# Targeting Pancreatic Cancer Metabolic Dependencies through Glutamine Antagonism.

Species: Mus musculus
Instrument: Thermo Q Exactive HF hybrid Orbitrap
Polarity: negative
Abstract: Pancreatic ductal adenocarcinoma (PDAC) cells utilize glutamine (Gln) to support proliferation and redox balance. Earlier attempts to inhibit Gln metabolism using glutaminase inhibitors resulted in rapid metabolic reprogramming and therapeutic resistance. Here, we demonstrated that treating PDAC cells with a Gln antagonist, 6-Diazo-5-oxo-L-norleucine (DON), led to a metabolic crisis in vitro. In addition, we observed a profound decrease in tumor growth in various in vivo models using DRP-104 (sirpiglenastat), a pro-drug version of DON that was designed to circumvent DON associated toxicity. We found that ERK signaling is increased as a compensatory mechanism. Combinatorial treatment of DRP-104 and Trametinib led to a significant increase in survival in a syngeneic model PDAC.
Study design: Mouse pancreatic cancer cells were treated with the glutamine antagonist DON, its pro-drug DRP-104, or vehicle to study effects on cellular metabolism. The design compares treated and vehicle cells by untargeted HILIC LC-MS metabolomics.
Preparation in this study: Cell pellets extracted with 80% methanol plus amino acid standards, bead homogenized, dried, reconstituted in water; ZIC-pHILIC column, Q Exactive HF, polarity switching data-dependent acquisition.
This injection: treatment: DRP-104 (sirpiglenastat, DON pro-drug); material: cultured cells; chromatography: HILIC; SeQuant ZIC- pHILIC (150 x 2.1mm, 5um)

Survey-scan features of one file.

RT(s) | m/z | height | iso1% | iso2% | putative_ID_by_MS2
802 | 252.923 | 2.0e5 | - | - |
803 | 96.951 | 2.1e5 | - | - |
804 | 259.022 | 2.8e6 | 4 | - |
804 | 133.041 | 2.5e5 | - | - |
804 | 296.868 | 2.1e5 | - | - |
807 | 96.986 | 4.1e5 | - | - |
809 | 254.913 | 2.5e6 | - | - |
809 | 236.902 | 2.0e6 | - | - |
809 | 356.998 | 4.4e5 | 6 | 2 |
809 | 216.927 | 3.0e5 | - | - |
809 | 78.970 | 2.4e5 | - | - |
809 | 71.013 | 2.3e5 | - | - |
810 | 176.935 | 7.5e6 | - | - |
810 | 132.985 | 6.6e5 | 4 | - |
811 | 194.946 | 6.0e6 | 0 | 1 |
811 | 158.924 | 2.2e5 | - | - |
813 | 133.013 | 2.8e7 | 4 | - |
813 | 96.968 | 1.4e7 | - | - |
813 | 78.958 | 7.6e6 | - | - |
813 | 179.055 | 3.9e6 | 3 | 1 |
813 | 115.002 | 2.8e6 | 2 | - |
813 | 292.922 | 4.0e5 | - | - |
813 | 71.013 | 3.1e5 | - | - |
814 | 414.844 | 2.4e5 | - | - |
815 | 334.879 | 1.5e6 | - | - |
815 | 289.032 | 8.3e5 | 5 | - |
815 | 96.959 | 7.4e5 | - | - |
815 | 96.951 | 4.1e5 | - | - |
815 | 168.990 | 3.3e5 | - | - |
815 | 314.904 | 2.9e5 | - | - |
816 | 182.996 | 2.4e5 | 6 | - |
816 | 78.945 | 2.2e5 | - | - |
819 | 96.951 | 2.9e5 | - | - |
820 | 535.036 | 1.6e6 | 10 | - |
822 | 96.985 | 3.1e5 | - | - |
826 | 565.287 | 2.8e5 | - | - |
827 | 565.047 | 2.3e7 | 17 | 3 | Uridine diphosphate glucose, C15H24N2O17P2 [M-H]-
827 | 402.994 | 1.5e6 | - | - |
827 | 282.019 | 3.4e5 | - | - |
828 | 564.803 | 2.8e5 | 12 | - |
832 | 125.899 | 2.3e5 | - | - |
834 | 170.996 | 3.6e5 | 2 | - |
839 | 96.951 | 2.2e5 | - | - |
842 | 152.985 | 3.7e5 | - | - |
842 | 393.153 | 2.8e5 | 9 | - |
842 | 96.986 | 2.2e5 | - | - |
843 | 532.942 | 2.4e5 | 9 | 12 |
845 | 393.010 | 2.0e7 | 9 | 2 |
846 | 470.986 | 3.8e5 | 9 | - |
850 | 392.872 | 2.3e5 | - | - |
851 | 259.022 | 3.4e6 | 4 | 1 |
851 | 356.998 | 4.0e5 | 5 | 5 |
852 | 241.011 | 3.3e5 | 6 | - |
857 | 425.080 | 6.7e5 | 10 | 6 |
857 | 429.086 | 3.5e5 | 9 | - |
859 | 199.968 | 6.6e5 | - | - |
859 | 203.975 | 3.6e5 | - | - |
860 | 262.962 | 2.2e5 | - | - |
862 | 314.879 | 6.2e5 | - | - |
868 | 139.006 | 4.8e5 | - | - |
869 | 174.946 | 2.3e6 | - | - |
870 | 312.890 | 3.7e5 | - | - |
874 | 184.985 | 2.0e6 | - | - |
874 | 234.913 | 1.2e6 | - | - |
874 | 252.924 | 4.8e5 | - | - |
877 | 226.941 | 3.2e5 | - | - |
878 | 146.045 | 2.0e5 | - | - |
883 | 289.067 | 1.1e6 | 6 | 1 |
883 | 128.009 | 5.7e5 | - | - |
884 | 271.057 | 1.2e6 | 6 | 1 |
887 | 306.076 | 7.7e5 | 6 | 3 |
891 | 305.068 | 6.3e5 | - | - |
891 | 125.899 | 3.2e5 | - | - |
892 | 611.144 | 2.0e6 | 18 | 4 |
895 | 275.088 | 7.1e5 | 5 | - |
900 | 554.121 | 3.4e5 | 16 | 5 |
903 | 261.072 | 1.6e6 | 5 | 1 |
905 | 247.057 | 1.3e6 | 4 | 1 |
905 | 229.046 | 1.2e6 | 5 | 1 |
906 | 78.958 | 3.4e6 | - | - |
906 | 244.952 | 4.9e5 | - | - |
906 | 226.941 | 4.9e5 | - | - |
907 | 166.974 | 2.0e6 | 1 | - |
910 | 88.987 | 1.9e6 | 1 | - |
911 | 288.949 | 3.3e5 | - | - |
913 | 96.976 | 3.9e5 | - | - |
913 | 176.925 | 3.3e5 | - | - |
915 | 264.942 | 7.9e5 | 1 | 2 |
915 | 252.914 | 2.0e5 | - | - |
916 | 370.968 | 1.9e5 | - | - |
917 | 194.974 | 2.5e5 | - | - |
920 | 96.976 | 2.4e6 | - | - |
920 | 194.976 | 5.9e5 | - | - |
924 | 97.958 | 5.6e5 | - | - |
925 | 96.959 | 9.4e7 | 0 | 5 |
925 | 194.926 | 3.2e7 | 0 | 9 |
925 | 176.916 | 3.3e5 | - | - |
925 | 236.882 | 2.7e5 | - | - |
925 | 195.926 | 2.7e5 | - | - |
927 | 216.908 | 2.6e6 | - | - |
927 | 79.956 | 2.6e5 | - | - |
928 | 194.878 | 5.0e5 | - | - |
928 | 336.857 | 4.0e5 | - | - |
929 | 96.977 | 1.2e6 | - | - |
932 | 290.967 | 2.3e5 | 6 | - |
933 | 138.969 | 2.5e5 | - | - |
934 | 96.967 | 8.2e5 | - | - |
934 | 173.008 | 4.7e5 | 4 | - |
934 | 118.941 | 3.4e5 | - | - |
934 | 129.018 | 3.0e5 | - | - |
936 | 174.936 | 3.2e6 | - | - |
936 | 96.942 | 8.3e5 | - | - |
938 | 252.914 | 3.9e5 | - | - |
945 | 96.976 | 3.0e5 | - | - |
947 | 139.006 | 4.0e5 | 1 | 2 |
950 | 88.987 | 3.9e5 | - | - |
951 | 96.968 | 1.9e6 | - | - |
951 | 170.996 | 2.9e5 | - | - |
951 | 125.899 | 2.6e5 | - | - |
953 | 174.946 | 1.4e6 | - | - |
953 | 234.913 | 7.9e5 | - | - |
953 | 312.890 | 2.1e5 | - | - |
954 | 252.924 | 3.0e5 | - | - |
970 | 111.008 | 7.9e5 | - | - |
972 | 191.019 | 5.6e6 | 5 | 1 |
974 | 306.076 | 5.4e5 | - | - |
994 | 114.935 | 2.1e5 | - | - |
1001 | 404.093 | 1.9e5 | 13 | - |
1004 | 386.033 | 2.7e6 | 7 | 5 |
1005 | 376.099 | 2.6e5 | 10 | - |
1009 | 579.026 | 1.4e6 | 11 | 3 |
1016 | 362.083 | 1.9e5 | 12 | - |
1034 | 328.045 | 2.1e5 | 12 | - |
1038 | 114.935 | 1.9e5 | - | - |
1104 | 116.927 | 1.5e6 | - | - |
1107 | 194.905 | 1.2e6 | - | - |
1133 | 128.009 | 2.1e6 | - | - |
1160 | 145.097 | 8.9e5 | 2 | - |
1161 | 153.111 | 7.5e5 | - | - |
1172 | 114.935 | 2.0e5 | - | - |
1176 | 112.936 | 7.3e5 | - | - |
1180 | 114.935 | 2.0e5 | - | - |
1217 | 173.103 | 7.8e5 | 3 | - |
1217 | 138.092 | 2.7e5 | - | - |
1220 | 183.112 | 1.6e6 | - | - |
1242 | 114.935 | 1.9e5 | - | - |
1291 | 154.946 | 1.4e6 | - | - |
1291 | 232.924 | 3.9e5 | - | - |
1340 | 95.979 | 2.2e5 | - | - |
1346 | 94.991 | 2.0e5 | - | - |
1355 | 173.956 | 2.7e5 | - | - |
1366 | 172.957 | 3.2e6 | - | - |
1385 | 94.991 | 2.4e5 | - | - |
1407 | 166.053 | 1.5e6 | - | - |
1464 | 94.991 | 3.2e5 | - | - |
1466 | 107.933 | 3.3e5 | - | - |
1470 | 105.935 | 7.9e5 | - | - |
1470 | 162.996 | 3.1e5 | - | - |
1476 | 77.967 | 2.1e5 | - | - |
1478 | 228.993 | 1.3e6 | - | - |
1478 | 335.004 | 5.6e5 | - | - |
1478 | 294.992 | 4.0e5 | - | - |
1480 | 400.719 | 5.0e5 | - | - |
1480 | 121.843 | 4.3e5 | - | - |
1480 | 121.821 | 3.2e5 | - | - |
1482 | 96.987 | 1.9e6 | - | - |
1482 | 228.870 | 1.4e6 | - | - |
1482 | 122.991 | 8.2e5 | - | - |
1482 | 230.935 | 8.1e5 | - | - |
1482 | 188.986 | 5.2e5 | - | - |
1482 | 189.942 | 4.3e5 | - | - |
1482 | 77.990 | 3.1e5 | - | - |
1482 | 77.967 | 2.1e5 | - | - |
1483 | 140.977 | 7.4e6 | - | - |
1483 | 348.386 | 7.7e5 | 60 | - |
1483 | 121.818 | 4.5e5 | - | - |
1483 | 77.967 | 3.9e5 | - | - |
1483 | 685.771 | 3.2e5 | - | - |
1485 | 162.959 | 1.2e8 | 1 | 1 |
1485 | 294.903 | 3.7e7 | 2 | 1 |
1485 | 347.885 | 1.5e7 | 3 | - |
1485 | 100.984 | 9.0e6 | - | - |
1485 | 546.823 | 3.3e6 | 6 | - |
1485 | 202.952 | 3.0e6 | - | - |
1485 | 122.990 | 1.0e6 | - | - |
1485 | 122.941 | 9.9e5 | - | - |
1485 | 368.382 | 8.7e5 | 55 | - |
1485 | 334.784 | 8.3e5 | - | - |
1485 | 559.812 | 8.1e5 | - | - |
1485 | 145.982 | 7.7e5 | - | - |
1485 | 401.011 | 7.4e5 | - | - |
1485 | 188.985 | 6.5e5 | - | - |
1485 | 269.003 | 6.3e5 | - | - |
1485 | 268.843 | 6.1e5 | - | - |
1485 | 188.891 | 5.9e5 | - | - |
1485 | 121.841 | 4.6e5 | - | - |
1485 | 121.863 | 4.4e5 | - | - |
1485 | 335.397 | 2.6e5 | - | - |
1485 | 487.360 | 2.6e5 | - | - |
1485 | 367.752 | 2.4e5 | - | - |
